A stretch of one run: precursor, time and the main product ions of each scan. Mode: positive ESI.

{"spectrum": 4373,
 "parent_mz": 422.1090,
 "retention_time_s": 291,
 "ms2": [[70.068, 49], [84.069, 49], [93.902, 49], [103.929, 49], [109.864, 49], [116.073, 49], [131.912, 49], [132.124, 49], [135.893, 49], [138.060, 97], [201.954, 49], [207.963, 49], [230.756, 49], [238.254, 49], [255.146, 49], [262.950, 49], [275.106, 97], [291.078, 146], [307.053, 194], [321.281, 97], [325.048, 194], [422.105, 999]]}

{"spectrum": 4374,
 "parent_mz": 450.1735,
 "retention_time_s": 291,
 "ms2": [[220.038, 120], [269.095, 62], [275.095, 351], [317.098, 103], [319.103, 41], [335.102, 999], [353.102, 41], [390.172, 41], [422.105, 83]]}

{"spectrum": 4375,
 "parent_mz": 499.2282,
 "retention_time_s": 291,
 "ms2": [[269.086, 999], [287.109, 48], [335.105, 129], [384.158, 312]]}

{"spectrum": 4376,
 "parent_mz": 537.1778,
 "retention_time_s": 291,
 "ms2": [[269.088, 117], [282.056, 153], [384.158, 70], [416.046, 70], [422.108, 999], [440.111, 52]]}

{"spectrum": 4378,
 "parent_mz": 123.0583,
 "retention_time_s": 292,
 "ms2": [[41.027, 169], [42.037, 999], [51.026, 42], [52.018, 42], [53.041, 42], [54.037, 42], [67.031, 42], [68.052, 42], [77.042, 326], [78.040, 85], [80.051, 297], [81.050, 211], [81.923, 42], [82.059, 42], [94.069, 42], [95.063, 85], [96.049, 42], [105.049, 42], [106.034, 42], [119.841, 42], [123.059, 85]]}

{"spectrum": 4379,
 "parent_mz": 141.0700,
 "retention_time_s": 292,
 "ms2": [[68.052, 174], [81.048, 999], [95.062, 400], [123.059, 90]]}

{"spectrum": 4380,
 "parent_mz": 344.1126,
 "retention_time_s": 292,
 "ms2": [[43.058, 124], [70.068, 124], [81.046, 765], [84.071, 124], [84.980, 124], [87.106, 124], [95.063, 497], [98.983, 620], [100.936, 124], [116.073, 372], [150.060, 999], [153.034, 124], [168.066, 124], [188.017, 248], [206.024, 124], [230.016, 124], [251.061, 124], [285.076, 124], [303.072, 620], [304.039, 124], [320.224, 124], [327.096, 372]]}

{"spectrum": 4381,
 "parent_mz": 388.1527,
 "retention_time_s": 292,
 "ms2": [[47.057, 130], [49.931, 130], [57.071, 259], [67.031, 130], [70.067, 259], [71.088, 259], [98.989, 130], [101.059, 389], [111.041, 259], [116.080, 130], [129.060, 873], [138.059, 130], [147.071, 259], [150.058, 130], [158.017, 130], [165.137, 130], [168.125, 130], [184.805, 130], [186.091, 130], [188.011, 259], [271.109, 259], [273.086, 999]]}

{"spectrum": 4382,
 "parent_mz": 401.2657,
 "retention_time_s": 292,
 "ms2": [[60.055, 276], [70.067, 276], [83.049, 138], [86.098, 999], [116.071, 552], [129.053, 138], [141.106, 138], [145.079, 138], [147.066, 138], [155.078, 138], [156.120, 276], [158.100, 983], [173.184, 138], [174.136, 138], [175.135, 552], [178.049, 138], [192.965, 138], [212.001, 276], [229.162, 276], [269.088, 276], [271.185, 552], [286.118, 276]]}

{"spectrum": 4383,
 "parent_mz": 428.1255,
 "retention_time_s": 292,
 "ms2": [[116.074, 115], [160.041, 341], [198.070, 191], [253.112, 999], [271.118, 153], [368.175, 191], [401.253, 76], [418.986, 76], [428.126, 190]]}

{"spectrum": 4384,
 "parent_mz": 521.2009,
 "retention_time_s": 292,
 "ms2": [[116.050, 79], [132.100, 79], [138.053, 158], [198.082, 79], [205.846, 79], [209.763, 79], [211.039, 79], [227.052, 79], [231.273, 79], [232.098, 79], [235.069, 79], [253.105, 395], [254.061, 79], [271.118, 79], [277.100, 79], [279.153, 79], [291.075, 999], [309.086, 79], [311.036, 79], [330.219, 79], [406.136, 958], [424.148, 158]]}

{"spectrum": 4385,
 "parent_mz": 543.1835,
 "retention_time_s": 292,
 "ms2": [[116.071, 134], [117.050, 134], [128.013, 134], [138.055, 267], [160.037, 134], [169.886, 134], [207.892, 134], [214.038, 134], [234.111, 134], [291.070, 134], [368.051, 134], [368.177, 134], [398.104, 134], [406.144, 267], [422.087, 134], [423.110, 134], [426.099, 267], [427.091, 134], [428.129, 668], [430.377, 134], [480.464, 134], [543.188, 999]]}

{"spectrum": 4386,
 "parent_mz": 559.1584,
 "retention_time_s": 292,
 "ms2": [[47.937, 62], [131.849, 124], [160.039, 124], [227.145, 62], [233.774, 62], [257.101, 62], [268.263, 62], [269.090, 310], [287.099, 62], [291.063, 62], [310.825, 62], [328.982, 62], [384.155, 744], [394.738, 62], [397.126, 62], [399.100, 62], [412.116, 62], [416.350, 62], [422.102, 62], [425.266, 62], [462.105, 124], [559.163, 999]]}

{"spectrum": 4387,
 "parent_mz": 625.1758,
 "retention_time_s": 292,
 "ms2": [[69.954, 250], [157.010, 250], [160.037, 250], [188.065, 250], [221.088, 250], [225.739, 250], [257.236, 250], [322.380, 250], [326.328, 250], [367.951, 250], [370.132, 250], [372.309, 500], [384.157, 500], [395.028, 250], [395.196, 250], [396.082, 250], [401.932, 500], [428.120, 500], [510.115, 749], [510.223, 500], [528.112, 500], [559.160, 999]]}

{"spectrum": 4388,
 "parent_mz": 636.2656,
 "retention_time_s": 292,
 "ms2": [[107.061, 105], [135.111, 105], [160.046, 105], [227.177, 105], [271.338, 105], [311.710, 105], [319.276, 105], [349.083, 105], [364.978, 105], [406.127, 742], [412.111, 105], [416.143, 105], [439.076, 105], [441.243, 105], [446.772, 210], [450.469, 105], [458.469, 105], [462.114, 105], [469.341, 105], [492.108, 105], [496.138, 105], [521.195, 999]]}

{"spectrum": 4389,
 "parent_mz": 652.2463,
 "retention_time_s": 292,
 "ms2": [[49.935, 201], [103.934, 201], [160.028, 201], [165.140, 201], [178.982, 201], [188.777, 401], [251.888, 201], [258.213, 201], [264.909, 201], [297.844, 201], [298.706, 201], [304.056, 201], [313.144, 201], [323.034, 201], [329.224, 201], [352.302, 201], [376.194, 201], [381.279, 201], [391.138, 201], [406.124, 602], [422.113, 999], [536.156, 401]]}

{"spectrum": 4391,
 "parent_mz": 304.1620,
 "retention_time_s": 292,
 "ms2": [[70.067, 400], [84.046, 44], [116.074, 999], [130.053, 168]]}

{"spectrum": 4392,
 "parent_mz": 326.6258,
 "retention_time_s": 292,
 "ms2": [[70.065, 167], [84.046, 109], [98.985, 169], [116.074, 999], [130.055, 136], [154.023, 136], [233.037, 82], [269.083, 109], [325.055, 82]]}

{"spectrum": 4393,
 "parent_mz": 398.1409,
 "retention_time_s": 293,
 "ms2": [[70.065, 400], [116.073, 599], [138.058, 400], [146.088, 200], [147.149, 200], [148.090, 200], [163.172, 200], [175.845, 200], [176.067, 200], [182.941, 200], [184.805, 200], [205.029, 200], [208.121, 200], [209.811, 200], [227.995, 999], [237.064, 400], [269.093, 799], [283.067, 799], [285.114, 400], [290.030, 400], [325.060, 400], [357.087, 599]]}

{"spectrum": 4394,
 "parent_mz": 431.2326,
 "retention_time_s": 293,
 "ms2": [[70.068, 128], [74.063, 85], [116.074, 999], [138.056, 128], [142.090, 85], [160.042, 43], [161.952, 43], [165.213, 43], [166.094, 43], [169.015, 43], [199.127, 43], [199.780, 43], [201.090, 43], [217.123, 85], [252.140, 85], [253.110, 85], [254.117, 85], [256.139, 128], [292.056, 85], [298.150, 867], [316.040, 85], [316.162, 85]]}

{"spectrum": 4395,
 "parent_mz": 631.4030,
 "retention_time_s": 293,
 "ms2": [[69.908, 63], [116.077, 63], [150.958, 32], [155.082, 32], [160.048, 32], [160.192, 32], [169.913, 32], [170.027, 32], [179.048, 32], [206.880, 32], [227.264, 32], [233.052, 32], [236.807, 32], [245.745, 32], [323.281, 63], [422.108, 63], [444.177, 63], [456.106, 63], [516.138, 63], [571.114, 63], [629.484, 63], [631.397, 999]]}

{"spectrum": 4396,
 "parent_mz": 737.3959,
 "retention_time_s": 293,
 "ms2": [[166.168, 500], [169.152, 500], [194.902, 500], [198.973, 500], [211.098, 500], [219.059, 500], [233.063, 500], [235.793, 500], [260.288, 500], [262.200, 500], [265.318, 500], [265.983, 500], [267.992, 500], [290.184, 500], [299.252, 500], [326.377, 500], [349.711, 999], [388.165, 500], [389.878, 500], [404.687, 500], [473.993, 999], [631.404, 999]]}

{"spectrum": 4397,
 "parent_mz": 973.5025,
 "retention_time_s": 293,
 "ms2": [[60.059, 999], [183.220, 500], [196.999, 500], [216.798, 500], [248.146, 500], [256.752, 500], [266.707, 500], [270.327, 500], [274.973, 500], [276.301, 500], [289.980, 500], [318.122, 999], [322.350, 500], [331.295, 500], [334.195, 500], [335.408, 500], [363.256, 999], [492.816, 999], [743.279, 999], [786.906, 999], [912.602, 999], [913.294, 999]]}

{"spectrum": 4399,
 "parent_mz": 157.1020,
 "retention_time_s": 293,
 "ms2": [[42.035, 72], [70.068, 999], [98.978, 95], [116.074, 73]]}

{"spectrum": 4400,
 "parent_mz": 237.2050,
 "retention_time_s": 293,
 "ms2": [[70.067, 619], [80.053, 124], [94.993, 124], [108.032, 124], [109.058, 124], [118.071, 124], [120.091, 124], [125.076, 999], [138.043, 124], [143.954, 106], [144.173, 106], [145.908, 106], [146.067, 248], [146.991, 106], [149.132, 106], [150.033, 124], [152.003, 124], [152.979, 124], [154.018, 106], [155.908, 106], [157.115, 106], [157.874, 106]]}

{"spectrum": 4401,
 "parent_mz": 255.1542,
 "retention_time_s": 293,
 "ms2": [[56.965, 88], [70.067, 396], [98.976, 999], [110.073, 374], [116.992, 59], [125.076, 59], [136.011, 211], [154.025, 195], [156.083, 88], [168.036, 88], [214.049, 167]]}

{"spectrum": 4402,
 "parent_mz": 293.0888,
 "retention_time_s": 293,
 "ms2": [[70.041, 333], [89.063, 333], [98.976, 999], [119.843, 333], [122.075, 333], [130.026, 333], [136.010, 333], [140.068, 333], [156.160, 333], [158.128, 333], [168.092, 333], [170.051, 333], [172.088, 333], [178.032, 285], [178.979, 285], [179.837, 285], [185.053, 285], [188.146, 285], [191.056, 285], [208.913, 333], [214.041, 666], [281.212, 333]]}

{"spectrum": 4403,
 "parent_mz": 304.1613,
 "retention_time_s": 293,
 "ms2": [[70.067, 382], [84.047, 45], [116.074, 999], [130.053, 172]]}

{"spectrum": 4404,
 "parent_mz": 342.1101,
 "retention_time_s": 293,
 "ms2": [[70.067, 343], [84.043, 44], [116.074, 999], [124.012, 58], [130.052, 174], [183.051, 156], [255.178, 44]]}

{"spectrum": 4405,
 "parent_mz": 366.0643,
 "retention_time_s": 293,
 "ms2": [[70.066, 505], [110.072, 53], [116.074, 999], [183.051, 53]]}

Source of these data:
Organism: Homo sapiens
Mass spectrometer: ABI Sciex 6600 TripleTOF
Preparation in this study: Cells extracted with acetonitrile:methanol:water 2:2:1 with labeled internal standards, homogenized, sonicated, dried, reconstituted in 50% acetonitrile; HILIC (BEH Amide) UPLC with TripleTOF 6600 IDA, positive mode.
Sample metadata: strain: MCF-7; genotype: YEATS7 knockdown; material: breast cancer cells; chromatography: Reversed phase; ACQUITY UPLC BEH Amide (100 x 2.1mm,1.7um); sample source: MCF-7 cell
Project: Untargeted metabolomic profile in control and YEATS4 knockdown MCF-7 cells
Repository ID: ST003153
